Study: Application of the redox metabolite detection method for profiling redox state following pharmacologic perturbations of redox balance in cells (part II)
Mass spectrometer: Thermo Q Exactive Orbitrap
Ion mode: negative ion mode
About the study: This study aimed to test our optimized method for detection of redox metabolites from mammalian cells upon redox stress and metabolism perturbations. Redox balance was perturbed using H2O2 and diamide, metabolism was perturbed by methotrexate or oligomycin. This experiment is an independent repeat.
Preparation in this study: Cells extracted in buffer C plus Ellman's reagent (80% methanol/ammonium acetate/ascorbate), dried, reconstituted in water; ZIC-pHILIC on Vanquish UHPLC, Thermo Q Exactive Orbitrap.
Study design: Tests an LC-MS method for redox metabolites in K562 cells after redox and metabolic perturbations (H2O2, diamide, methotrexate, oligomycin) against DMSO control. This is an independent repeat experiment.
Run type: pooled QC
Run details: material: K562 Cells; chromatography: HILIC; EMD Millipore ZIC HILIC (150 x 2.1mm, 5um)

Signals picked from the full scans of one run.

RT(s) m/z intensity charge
132 157.051 5.6e4 -
132 257.982 5.3e4 -
132 228.161 4.4e4 -
132 145.087 4.2e4 -
132 159.103 4.1e4 -
132 107.050 4.0e4 -
132 211.134 4.0e4 -
132 122.033 3.8e4 -
132 291.921 3.6e4 -
132 244.986 3.6e4 -
132 123.902 3.6e4 -
132 904.558 3.5e4 -
132 130.931 3.0e4 -
132 295.898 2.8e4 -
132 111.045 2.8e4 -
132 225.150 2.3e4 -
132 328.017 2.2e4 -
132 219.114 2.1e4 -
134 289.120 1.8e5 1
134 207.012 8.3e4 -
134 350.119 8.2e4 -
134 245.130 8.2e4 -
134 94.993 6.6e4 -
134 372.157 4.3e4 -
134 145.014 3.8e4 -
134 201.113 3.7e4 -
134 429.629 3.3e4 -
134 289.923 2.8e4 -
134 170.102 2.7e4 -
134 243.160 2.7e4 -
134 283.256 2.4e4 -
134 223.109 2.4e4 -
134 316.141 2.1e4 -
135 548.147 3.4e4 -
136 309.102 7.7e4 -
136 236.093 6.7e4 -
136 135.045 4.9e4 -
136 152.035 4.4e4 -
136 452.096 4.4e4 1
136 113.024 3.1e4 -
136 119.035 3.0e4 -
136 192.013 3.0e4 -
136 103.040 2.6e4 -
136 225.161 2.5e4 -
136 245.039 2.4e4 -
136 261.134 2.3e4 -
136 121.066 2.3e4 -
136 180.060 2.1e4 -
138 202.109 1.0e5 -
138 127.985 9.0e4 -
138 141.983 7.4e4 -
138 169.087 5.6e4 -
138 242.221 3.3e4 -
138 99.045 2.5e4 -
138 275.013 2.4e4 -
138 239.968 2.4e4 -
138 312.902 2.2e4 3
138 250.153 2.2e4 -
141 161.036 1.2e5 -
141 145.124 4.2e4 -
141 112.988 2.7e4 -
141 213.964 2.7e4 -
143 168.013 1.3e5 -
143 227.129 3.4e4 -
143 220.936 2.5e4 -
143 227.072 2.4e4 -
143 127.004 2.4e4 -
143 262.145 2.4e4 -
143 78.959 2.3e4 -
145 147.020 1.6e5 -
145 138.942 6.1e4 -
145 129.039 3.5e4 -
145 312.915 3.5e4 -
145 188.093 3.3e4 -
145 207.945 2.9e4 -
145 223.077 2.8e4 -
145 124.040 2.7e4 -
145 416.842 2.6e4 -
145 264.908 2.2e4 -
145 221.082 2.1e4 -
147 204.913 1.2e5 -
147 178.903 8.3e4 -
147 244.875 5.3e4 -
147 795.563 2.6e4 -
147 115.007 2.3e4 -
147 173.046 2.2e4 -
149 172.992 1.3e5 -
149 166.958 6.3e4 -
149 195.067 4.6e4 -
149 180.996 3.0e4 -
149 151.077 2.4e4 -
149 114.020 2.2e4 -
151 149.001 5.5e4 -
151 310.878 5.2e4 -
151 277.145 2.9e4 -
151 207.103 2.9e4 -
151 284.867 2.9e4 -
151 155.072 2.8e4 -
151 127.040 2.8e4 -
151 327.985 2.7e4 -
151 268.924 2.6e4 -
151 295.138 2.6e4 -
151 842.561 2.5e4 -
154 138.911 9.3e4 -
154 74.991 7.8e4 -
154 171.012 4.6e4 -
154 91.040 4.2e4 -
154 99.045 4.1e4 -
154 211.134 2.9e4 -
154 262.907 2.9e4 -
154 334.095 2.6e4 -
155 283.256 2.3e4 -
156 294.904 1.3e5 -
156 131.071 4.7e4 -
156 170.082 4.3e4 -
156 140.966 4.3e4 -
156 111.020 3.9e4 -
156 134.073 3.4e4 -
156 165.056 3.2e4 -
156 88.040 3.1e4 -
156 513.155 3.1e4 -
156 86.025 2.9e4 -
156 381.982 2.6e4 -
156 226.181 2.6e4 -
158 150.002 6.5e4 -
158 131.035 4.6e4 -
158 122.007 4.4e4 -
158 74.025 3.7e4 -
158 110.981 2.7e4 -
158 234.150 2.6e4 -
158 119.035 2.4e4 -
158 225.150 2.3e4 -
158 227.129 2.2e4 -
158 156.921 2.1e4 -
160 138.020 2.2e5 -
160 194.906 2.0e5 -
160 110.025 5.6e4 -
160 181.992 4.1e4 -
160 309.174 3.4e4 -
160 209.091 2.7e4 -
160 258.921 2.5e4 -
160 143.035 2.4e4 -
160 93.018 2.4e4 -
160 251.165 2.1e4 -
161 371.060 1.6e5 1
162 198.990 4.5e4 -
162 92.022 4.2e4 -
162 91.040 4.1e4 -
162 113.024 3.6e4 -
162 116.072 3.1e4 -
162 180.996 2.7e4 -
162 299.044 2.6e4 -
162 126.031 2.6e4 -
162 121.983 2.5e4 -
162 401.292 2.3e4 -
164 261.937 1.6e5 1
165 146.025 4.6e4 -
165 296.083 3.4e4 -
165 83.014 3.2e4 -
165 103.040 2.9e4 -
165 229.145 2.6e4 -
165 407.002 2.3e4 -
167 244.906 9.6e4 -
167 158.082 6.6e4 -
167 126.012 6.3e4 -
167 135.051 4.6e4 -
167 284.867 3.8e4 -
167 120.057 3.4e4 -
167 262.908 2.5e4 -
167 250.153 2.4e4 -
168 318.065 2.2e4 -
169 146.966 7.7e4 -
169 137.025 4.4e4 -
169 390.921 3.1e4 -
169 311.223 3.0e4 -
169 158.944 2.2e4 -
169 273.917 2.1e4 -
170 397.948 2.5e4 -
171 284.957 1.2e5 -
171 188.093 5.4e4 -
171 183.103 4.4e4 -
171 211.134 3.2e4 -
171 434.911 3.2e4 -
171 191.108 3.0e4 -
171 340.923 2.7e4 -
171 260.929 2.7e4 -
173 162.960 1.3e5 -
173 133.087 6.3e4 -
173 134.061 3.6e4 -
173 88.040 3.4e4 -
173 430.914 2.9e4 -
173 227.129 2.6e4 -
173 259.106 2.5e4 -
173 145.087 2.3e4 -
173 154.999 2.2e4 -
175 161.989 1.5e5 -
175 190.055 1.5e5 -
175 147.030 1.1e5 -
175 99.009 9.6e4 -
175 324.949 9.1e4 -
